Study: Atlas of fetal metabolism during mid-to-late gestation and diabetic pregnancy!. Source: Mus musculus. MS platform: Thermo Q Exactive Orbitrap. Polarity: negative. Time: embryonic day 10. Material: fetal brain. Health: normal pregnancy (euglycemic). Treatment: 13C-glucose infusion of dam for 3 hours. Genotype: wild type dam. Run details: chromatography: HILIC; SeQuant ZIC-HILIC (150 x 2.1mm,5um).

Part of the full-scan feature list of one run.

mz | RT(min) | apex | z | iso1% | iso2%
98.972 | 6.60 | 1.1e5 | - | - | -
221.051 | 6.60 | 1.1e5 | - | - | -
242.021 | 6.60 | 1.1e5 | - | - | -
316.979 | 6.60 | 1.1e5 | - | - | -
209.068 | 6.60 | 1.0e5 | - | - | -
135.012 | 6.60 | 1.0e5 | - | - | -
132.866 | 6.60 | 9.7e4 | - | - | -
256.029 | 6.60 | 9.5e4 | - | - | -
240.023 | 6.60 | 8.9e4 | - | - | -
288.908 | 6.60 | 8.8e4 | - | - | -
232.050 | 6.60 | 7.6e4 | - | - | -
269.013 | 6.60 | 7.5e4 | - | - | -
211.082 | 6.60 | 7.5e4 | - | - | -
230.070 | 6.60 | 6.9e4 | - | - | -
178.070 | 6.60 | 6.4e4 | - | - | -
406.126 | 6.60 | 6.3e4 | - | - | -
292.004 | 6.60 | 6.1e4 | - | - | -
232.067 | 6.60 | 5.8e4 | - | - | -
328.113 | 6.60 | 5.4e4 | - | - | -
234.047 | 6.60 | 5.3e4 | - | - | -
135.006 | 6.60 | 5.2e4 | - | - | -
174.039 | 6.60 | 5.1e4 | - | - | -
212.055 | 6.60 | 5.1e4 | - | - | -
252.053 | 6.60 | 4.2e4 | - | - | -
161.055 | 6.60 | 3.8e4 | - | - | -
182.937 | 6.60 | 3.5e4 | - | - | -
298.022 | 6.60 | 3.5e4 | - | - | -
152.870 | 6.60 | 2.3e4 | - | - | -
136.876 | 6.66 | 1.9e5 | - | - | -
138.874 | 6.66 | 1.9e5 | - | - | -
96.957 | 6.66 | 1.7e5 | - | - | -
96.971 | 6.66 | 1.3e5 | - | - | -
96.993 | 6.66 | 1.0e5 | - | - | -
289.068 | 6.66 | 8.7e4 | - | - | -
311.910 | 6.66 | 8.5e4 | - | - | -
96.955 | 6.66 | 7.4e4 | - | - | -
207.070 | 6.66 | 6.8e4 | - | - | -
191.066 | 6.66 | 6.5e4 | - | - | -
140.871 | 6.66 | 5.3e4 | - | - | -
188.066 | 6.66 | 4.8e4 | - | - | -
290.006 | 6.66 | 4.3e4 | - | - | -
98.991 | 6.66 | 3.3e4 | - | - | -
74.960 | 6.66 | 2.6e4 | - | - | -
196.063 | 6.71 | 2.5e5 | - | - | -
72.942 | 6.71 | 2.1e5 | - | - | -
205.073 | 6.71 | 2.1e5 | - | - | -
198.953 | 6.71 | 2.0e5 | - | - | -
96.978 | 6.71 | 2.0e5 | - | - | -
96.942 | 6.71 | 1.9e5 | - | - | -
96.920 | 6.71 | 1.8e5 | - | - | -
132.065 | 6.71 | 1.6e5 | - | - | -
152.882 | 6.71 | 1.5e5 | - | - | -
146.865 | 6.71 | 1.5e5 | - | - | -
70.944 | 6.71 | 1.4e5 | - | - | -
144.868 | 6.71 | 1.4e5 | - | - | -
96.960 | 6.71 | 1.3e5 | - | - | -
254.937 | 6.71 | 1.3e5 | - | - | -
329.921 | 6.71 | 1.2e5 | - | - | -
220.936 | 6.71 | 1.2e5 | - | - | -
572.077 | 6.71 | 1.1e5 | - | - | -
96.994 | 6.71 | 9.9e4 | - | - | -
96.963 | 6.71 | 9.3e4 | - | - | -
251.944 | 6.71 | 9.0e4 | - | - | -
259.058 | 6.71 | 8.9e4 | - | - | -
166.026 | 6.71 | 8.5e4 | - | - | -
234.930 | 6.71 | 8.3e4 | - | - | -
96.975 | 6.71 | 8.2e4 | - | - | -
96.981 | 6.71 | 8.0e4 | - | - | -
258.920 | 6.71 | 7.4e4 | - | - | -
108.900 | 6.71 | 7.2e4 | - | - | -
98.939 | 6.71 | 7.2e4 | - | - | -
118.053 | 6.71 | 6.7e4 | - | - | -
276.930 | 6.71 | 5.7e4 | - | - | -
227.102 | 6.71 | 5.6e4 | - | - | -
110.897 | 6.71 | 5.4e4 | - | - | -
154.879 | 6.71 | 5.4e4 | - | - | -
174.962 | 6.71 | 5.3e4 | - | - | -
196.038 | 6.71 | 5.2e4 | - | - | -
100.969 | 6.71 | 5.1e4 | - | - | -
243.097 | 6.71 | 3.7e4 | - | - | -
304.014 | 6.76 | 2.8e5 | - | - | -
321.047 | 6.76 | 2.6e5 | - | - | -
130.049 | 6.76 | 2.5e5 | - | - | -
96.958 | 6.76 | 2.3e5 | - | - | -
358.124 | 6.76 | 2.2e5 | - | - | -
306.011 | 6.76 | 2.1e5 | - | - | -
218.939 | 6.76 | 1.9e5 | - | - | -
273.100 | 6.76 | 1.9e5 | - | - | -
285.044 | 6.76 | 1.9e5 | - | - | -
225.064 | 6.76 | 1.8e5 | - | - | -
96.971 | 6.76 | 1.7e5 | - | - | -
229.081 | 6.76 | 1.5e5 | - | - | -
150.885 | 6.76 | 1.4e5 | - | - | -
256.048 | 6.76 | 1.4e5 | - | - | -
139.983 | 6.76 | 1.3e5 | - | - | -
211.972 | 6.76 | 1.3e5 | - | - | -
209.932 | 6.76 | 1.3e5 | - | - | -
158.845 | 6.76 | 1.2e5 | - | - | -
200.055 | 6.76 | 1.2e5 | - | - | -
188.091 | 6.76 | 1.1e5 | - | - | -
363.970 | 6.76 | 1.1e5 | - | - | -
102.018 | 6.76 | 1.0e5 | - | - | -
213.969 | 6.76 | 1.0e5 | - | - | -
361.973 | 6.76 | 9.4e4 | - | - | -
250.092 | 6.76 | 9.4e4 | - | - | -
182.021 | 6.76 | 9.3e4 | - | - | -
280.102 | 6.76 | 8.9e4 | - | - | -
98.954 | 6.76 | 8.2e4 | - | - | -
203.054 | 6.76 | 7.7e4 | - | - | -
210.841 | 6.76 | 7.7e4 | - | - | -
96.972 | 6.76 | 6.7e4 | - | - | -
291.065 | 6.76 | 6.2e4 | - | - | -
96.974 | 6.76 | 6.0e4 | - | - | -
242.102 | 6.76 | 5.9e4 | - | - | -
268.800 | 6.76 | 5.6e4 | - | - | -
222.054 | 6.76 | 5.5e4 | - | - | -
211.930 | 6.76 | 4.9e4 | - | - | -
222.064 | 6.76 | 4.8e4 | - | - | -
308.008 | 6.76 | 4.3e4 | - | - | -
457.143 | 6.76 | 4.0e4 | - | - | -
130.013 | 6.76 | 3.6e4 | - | - | -
136.861 | 6.76 | 3.1e4 | - | - | -
78.917 | 6.81 | 2.8e5 | - | - | -
181.070 | 6.81 | 2.7e5 | - | - | -
170.995 | 6.81 | 2.6e5 | - | - | -
195.009 | 6.81 | 2.6e5 | - | - | -
650.135 | 6.81 | 2.4e5 | 1 | 43 | 32
117.018 | 6.81 | 2.3e5 | - | - | -
344.073 | 6.81 | 2.1e5 | - | - | -
144.005 | 6.81 | 1.9e5 | - | - | -
244.021 | 6.81 | 1.8e5 | - | - | -
328.060 | 6.81 | 1.8e5 | - | - | -
99.007 | 6.81 | 1.6e5 | - | - | -
220.057 | 6.81 | 1.6e5 | - | - | -
248.043 | 6.81 | 1.6e5 | - | - | -
178.005 | 6.81 | 1.5e5 | - | - | -
348.085 | 6.81 | 1.5e5 | - | - | -
228.008 | 6.81 | 1.3e5 | - | - | -
206.029 | 6.81 | 1.3e5 | - | - | -
201.015 | 6.81 | 1.2e5 | - | - | -
346.070 | 6.81 | 1.2e5 | - | - | -
362.101 | 6.81 | 1.2e5 | - | - | -
195.057 | 6.81 | 1.2e5 | - | - | -
114.029 | 6.81 | 1.2e5 | - | - | -
190.034 | 6.81 | 1.2e5 | - | - | -
250.049 | 6.81 | 1.1e5 | - | - | -
184.060 | 6.81 | 1.1e5 | - | - | -
249.046 | 6.81 | 1.1e5 | - | - | -
221.046 | 6.81 | 1.1e5 | - | - | -
130.955 | 6.81 | 1.0e5 | - | - | -
147.039 | 6.81 | 9.1e4 | - | - | -
344.090 | 6.81 | 8.6e4 | - | - | -
229.047 | 6.81 | 8.3e4 | - | - | -
417.178 | 6.81 | 8.3e4 | - | - | -
686.112 | 6.81 | 8.3e4 | - | - | -
206.048 | 6.81 | 8.1e4 | - | - | -
170.831 | 6.81 | 7.6e4 | - | - | -
263.087 | 6.81 | 7.6e4 | - | - | -
275.097 | 6.81 | 7.4e4 | - | - | -
171.076 | 6.81 | 7.3e4 | - | - | -
231.062 | 6.81 | 7.0e4 | - | - | -
274.176 | 6.81 | 7.0e4 | - | - | -
250.059 | 6.81 | 6.9e4 | - | - | -
318.011 | 6.81 | 6.6e4 | - | - | -
246.019 | 6.81 | 6.5e4 | - | - | -
320.076 | 6.81 | 6.2e4 | - | - | -
139.013 | 6.81 | 5.8e4 | - | - | -
132.028 | 6.81 | 5.7e4 | - | - | -
251.052 | 6.81 | 5.4e4 | - | - | -
214.071 | 6.81 | 5.2e4 | - | - | -
688.109 | 6.81 | 4.9e4 | - | - | -
105.018 | 6.81 | 4.8e4 | - | - | -
88.002 | 6.81 | 4.8e4 | - | - | -
202.082 | 6.81 | 4.8e4 | - | - | -
168.835 | 6.81 | 4.8e4 | - | - | -
174.075 | 6.81 | 4.7e4 | - | - | -
216.086 | 6.81 | 4.5e4 | - | - | -
162.039 | 6.81 | 4.5e4 | - | - | -
172.828 | 6.81 | 4.2e4 | - | - | -
207.013 | 6.81 | 4.2e4 | - | - | -
215.055 | 6.81 | 3.7e4 | - | - | -
139.005 | 6.81 | 3.7e4 | - | - | -
304.060 | 6.81 | 3.3e4 | - | - | -
174.011 | 6.81 | 2.9e4 | - | - | -
177.039 | 6.86 | 1.7e5 | - | - | -
189.002 | 6.86 | 1.6e5 | - | - | -
298.027 | 6.86 | 1.5e5 | - | - | -
189.075 | 6.86 | 1.4e5 | - | - | -
216.049 | 6.86 | 1.2e5 | - | - | -
319.002 | 6.86 | 1.1e5 | - | - | -
216.029 | 6.86 | 9.2e4 | - | - | -
321.000 | 6.86 | 9.2e4 | - | - | -
262.994 | 6.86 | 9.1e4 | - | - | -
278.062 | 6.86 | 7.0e4 | - | - | -
281.073 | 6.86 | 5.7e4 | - | - | -
201.069 | 6.86 | 5.6e4 | - | - | -
72.991 | 6.86 | 5.1e4 | - | - | -
279.056 | 6.86 | 4.5e4 | - | - | -
195.042 | 6.92 | 2.8e5 | - | - | -
195.077 | 6.92 | 2.3e5 | - | - | -
195.019 | 6.92 | 2.1e5 | - | - | -
322.093 | 6.92 | 2.1e5 | - | - | -
194.977 | 6.92 | 1.6e5 | - | - | -
239.076 | 6.92 | 1.5e5 | - | - | -
214.995 | 6.92 | 1.1e5 | - | - | -
385.114 | 6.92 | 9.3e4 | - | - | -
376.064 | 6.92 | 7.2e4 | - | - | -
134.863 | 6.92 | 5.9e4 | - | - | -
270.945 | 6.92 | 5.2e4 | - | - | -
272.943 | 6.92 | 4.5e4 | - | - | -
339.072 | 6.92 | 3.7e4 | - | - | -
245.076 | 6.92 | 3.7e4 | - | - | -
399.093 | 6.97 | 2.4e5 | - | - | -
282.050 | 6.97 | 1.8e5 | - | - | -
377.000 | 6.97 | 9.8e4 | - | - | -
443.119 | 6.97 | 8.5e4 | - | - | -
195.120 | 6.97 | 8.0e4 | - | - | -
327.085 | 6.97 | 7.8e4 | - | - | -
398.097 | 6.97 | 7.4e4 | - | - | -
297.971 | 6.97 | 7.1e4 | - | - | -
431.102 | 6.97 | 5.5e4 | - | - | -
143.033 | 6.97 | 5.2e4 | - | - | -
216.992 | 6.97 | 4.5e4 | - | - | -
302.071 | 6.97 | 3.8e4 | - | - | -
190.031 | 7.03 | 2.6e5 | 2 | 12 | -
521.031 | 7.03 | 1.4e5 | - | - | -
294.068 | 7.03 | 1.4e5 | - | - | -
242.078 | 7.03 | 1.3e5 | - | - | -
231.097 | 7.03 | 9.0e4 | - | - | -
646.045 | 7.03 | 8.7e4 | - | - | -
205.070 | 7.03 | 6.9e4 | - | - | -
201.800 | 7.03 | 4.7e4 | - | - | -
460.107 | 7.03 | 3.8e4 | - | - | -
237.090 | 7.03 | 2.8e4 | - | - | -
217.118 | 7.03 | 2.5e4 | - | - | -
134.893 | 7.08 | 1.6e5 | - | - | -
159.064 | 7.08 | 1.5e5 | - | - | -
155.008 | 7.08 | 1.3e5 | - | - | -
756.150 | 7.08 | 8.6e4 | - | - | -
881.164 | 7.08 | 6.9e4 | - | - | -
136.890 | 7.08 | 4.4e4 | - | - | -
254.248 | 7.08 | 2.2e4 | - | - | -
205.034 | 7.13 | 1.6e5 | 1 | 18 | -
318.075 | 7.13 | 9.9e4 | - | - | -
152.994 | 7.13 | 6.0e4 | - | - | -
168.041 | 7.13 | 5.5e4 | - | - | -
117.054 | 7.13 | 3.9e4 | - | - | -
182.946 | 7.13 | 2.4e4 | - | - | -
874.091 | 7.18 | 2.5e5 | 1 | 36 | 35
123.970 | 7.18 | 2.4e5 | - | - | -
631.136 | 7.18 | 1.8e5 | 1 | 21 | -
999.105 | 7.18 | 1.3e5 | - | - | -
248.978 | 7.18 | 1.1e5 | - | - | -
299.100 | 7.18 | 1.0e5 | - | - | -
226.047 | 7.18 | 9.9e4 | - | - | -
329.122 | 7.18 | 6.3e4 | - | - | -
249.125 | 7.18 | 6.1e4 | - | - | -
197.974 | 7.18 | 6.0e4 | - | - | -
125.986 | 7.18 | 5.9e4 | - | - | -
361.089 | 7.18 | 5.7e4 | - | - | -
93.033 | 7.18 | 4.8e4 | - | - | -
224.055 | 7.18 | 4.0e4 | - | - | -
253.012 | 7.18 | 3.8e4 | - | - | -
334.043 | 7.18 | 3.7e4 | - | - | -
228.999 | 7.18 | 3.1e4 | - | - | -
205.158 | 7.18 | 2.3e4 | - | - | -
335.093 | 7.24 | 2.8e5 | 1 | 11 | -
374.035 | 7.24 | 2.6e5 | - | - | -
387.163 | 7.24 | 1.7e5 | - | - | -
175.018 | 7.24 | 1.1e5 | - | - | -
330.075 | 7.24 | 9.6e4 | - | - | -
119.974 | 7.24 | 9.4e4 | - | - | -
167.996 | 7.24 | 8.6e4 | - | - | -
106.979 | 7.24 | 7.3e4 | - | - | -
207.988 | 7.24 | 7.0e4 | - | - | -
187.060 | 7.24 | 6.5e4 | - | - | -
81.951 | 7.24 | 6.2e4 | - | - | -
93.971 | 7.24 | 4.7e4 | - | - | -
302.099 | 7.24 | 4.1e4 | - | - | -
376.030 | 7.24 | 3.8e4 | - | - | -
278.247 | 7.24 | 3.5e4 | - | - | -
194.021 | 7.24 | 3.0e4 | - | - | -
157.060 | 7.24 | 2.8e4 | - | - | -
124.013 | 7.28 | 2.6e5 | - | - | -
880.146 | 7.28 | 1.0e5 | - | - | -
103.997 | 7.28 | 9.3e4 | - | - | -
334.070 | 7.28 | 6.8e4 | - | - | -
248.974 | 7.28 | 6.8e4 | - | - | -
88.028 | 7.28 | 6.1e4 | - | - | -
88.061 | 7.28 | 6.1e4 | - | - | -
128.006 | 7.28 | 5.9e4 | - | - | -
73.567 | 7.28 | 5.2e4 | - | - | -
304.069 | 7.28 | 4.8e4 | - | - | -
138.029 | 7.28 | 4.5e4 | - | - | -
149.985 | 7.28 | 4.5e4 | - | - | -
185.055 | 7.28 | 4.3e4 | - | - | -
128.001 | 7.28 | 4.1e4 | - | - | -
341.148 | 7.28 | 3.9e4 | - | - | -
93.016 | 7.28 | 3.2e4 | - | - | -
113.059 | 7.28 | 2.9e4 | - | - | -
269.211 | 7.28 | 2.9e4 | - | - | -
298.022 | 7.34 | 2.0e5 | - | - | -
232.081 | 7.34 | 1.9e5 | - | - | -
755.132 | 7.34 | 1.5e5 | - | - | -
255.075 | 7.34 | 1.0e5 | - | - | -
402.162 | 7.34 | 1.0e5 | - | - | -
175.030 | 7.34 | 8.8e4 | - | - | -
242.990 | 7.34 | 7.1e4 | - | - | -
380.089 | 7.34 | 6.3e4 | - | - | -
270.028 | 7.34 | 5.3e4 | - | - | -
261.130 | 7.34 | 4.8e4 | - | - | -
281.247 | 7.34 | 4.0e4 | - | - | -
172.096 | 7.34 | 2.9e4 | - | - | -
315.049 | 7.34 | 2.7e4 | - | - | -
325.182 | 7.34 | 2.6e4 | - | - | -
112.039 | 7.34 | 2.5e4 | - | - | -
102.062 | 7.34 | 2.4e4 | - | - | -
471.068 | 7.39 | 2.7e5 | 1 | 19 | -
630.117 | 7.39 | 2.5e5 | - | - | -
254.014 | 7.39 | 1.8e5 | - | - | -
636.172 | 7.39 | 1.1e5 | - | - | -
511.158 | 7.39 | 1.0e5 | - | - | -
912.126 | 7.39 | 8.5e4 | - | - | -
196.060 | 7.39 | 8.5e4 | - | - | -
88.048 | 7.39 | 6.6e4 | - | - | -
88.017 | 7.39 | 6.4e4 | - | - | -
145.036 | 7.39 | 6.4e4 | - | - | -
383.045 | 7.39 | 6.3e4 | - | - | -
236.003 | 7.39 | 5.9e4 | - | - | -
299.030 | 7.39 | 5.5e4 | - | - | -
152.042 | 7.39 | 5.3e4 | - | - | -
182.896 | 7.39 | 5.1e4 | - | - | -
632.113 | 7.39 | 5.1e4 | - | - | -
112.986 | 7.39 | 5.0e4 | - | - | -
131.057 | 7.39 | 5.0e4 | - | - | -
761.186 | 7.39 | 5.0e4 | - | - | -
276.130 | 7.39 | 4.9e4 | - | - | -
309.108 | 7.39 | 4.7e4 | - | - | -
190.013 | 7.39 | 4.3e4 | - | - | -
262.056 | 7.39 | 3.5e4 | - | - | -
146.057 | 7.44 | 2.1e5 | - | - | -
73.568 | 7.44 | 1.4e5 | - | - | -
202.071 | 7.44 | 1.3e5 | - | - | -
121.039 | 7.44 | 1.3e5 | - | - | -
667.115 | 7.44 | 1.2e5 | 1 | 28 | -
191.055 | 7.44 | 1.2e5 | - | - | -
793.167 | 7.44 | 1.1e5 | - | - | -
175.031 | 7.44 | 1.1e5 | - | - | -
175.049 | 7.44 | 1.0e5 | - | - | -
351.055 | 7.44 | 9.1e4 | - | - | -
173.044 | 7.44 | 8.6e4 | - | - | -
241.010 | 7.44 | 7.2e4 | - | - | -
349.064 | 7.44 | 6.8e4 | - | - | -
175.085 | 7.44 | 6.8e4 | - | - | -
386.144 | 7.44 | 6.3e4 | - | - | -
175.059 | 7.44 | 5.8e4 | - | - | -
110.007 | 7.44 | 5.1e4 | - | - | -
181.037 | 7.44 | 4.9e4 | - | - | -
123.900 | 7.44 | 4.8e4 | - | - | -
253.055 | 7.44 | 4.5e4 | - | - | -
175.054 | 7.44 | 4.4e4 | - | - | -
351.071 | 7.44 | 4.2e4 | - | - | -
109.039 | 7.44 | 4.2e4 | - | - | -
365.034 | 7.44 | 3.6e4 | - | - | -
269.247 | 7.44 | 2.8e4 | - | - | -
185.044 | 7.44 | 2.7e4 | - | - | -
160.023 | 7.44 | 2.5e4 | - | - | -
184.987 | 7.44 | 2.4e4 | - | - | -
145.055 | 7.49 | 1.9e5 | - | - | -
367.050 | 7.49 | 1.9e5 | 1 | 15 | -
114.018 | 7.49 | 1.8e5 | - | - | -
337.087 | 7.49 | 1.4e5 | - | - | -
167.042 | 7.49 | 1.2e5 | - | - | -
808.167 | 7.49 | 1.2e5 | 1 | 38 | -
291.130 | 7.49 | 1.2e5 | - | - | -
125.034 | 7.49 | 9.5e4 | - | - | -
319.077 | 7.49 | 8.5e4 | - | - | -
379.067 | 7.49 | 8.1e4 | - | - | -
771.118 | 7.49 | 7.3e4 | - | - | -
162.956 | 7.49 | 7.1e4 | - | - | -
256.060 | 7.49 | 6.9e4 | - | - | -
145.068 | 7.49 | 6.1e4 | - | - | -
341.049 | 7.49 | 5.7e4 | - | - | -
323.072 | 7.49 | 5.5e4 | - | - | -
385.061 | 7.49 | 5.0e4 | - | - | -
174.999 | 7.49 | 4.5e4 | - | - | -
95.023 | 7.49 | 4.4e4 | - | - | -
73.679 | 7.49 | 3.9e4 | - | - | -
145.072 | 7.49 | 3.5e4 | - | - | -
131.061 | 7.49 | 3.4e4 | - | - | -
396.016 | 7.49 | 3.4e4 | - | - | -
436.110 | 7.49 | 2.9e4 | - | - | -
229.043 | 7.49 | 2.6e4 | - | - | -
139.005 | 7.49 | 2.3e4 | - | - | -
279.075 | 7.54 | 1.6e5 | - | - | -
292.057 | 7.54 | 1.2e5 | - | - | -
321.129 | 7.54 | 1.1e5 | - | - | -
145.042 | 7.54 | 1.1e5 | - | - | -
365.133 | 7.54 | 9.9e4 | - | - | -
214.070 | 7.54 | 8.1e4 | - | - | -
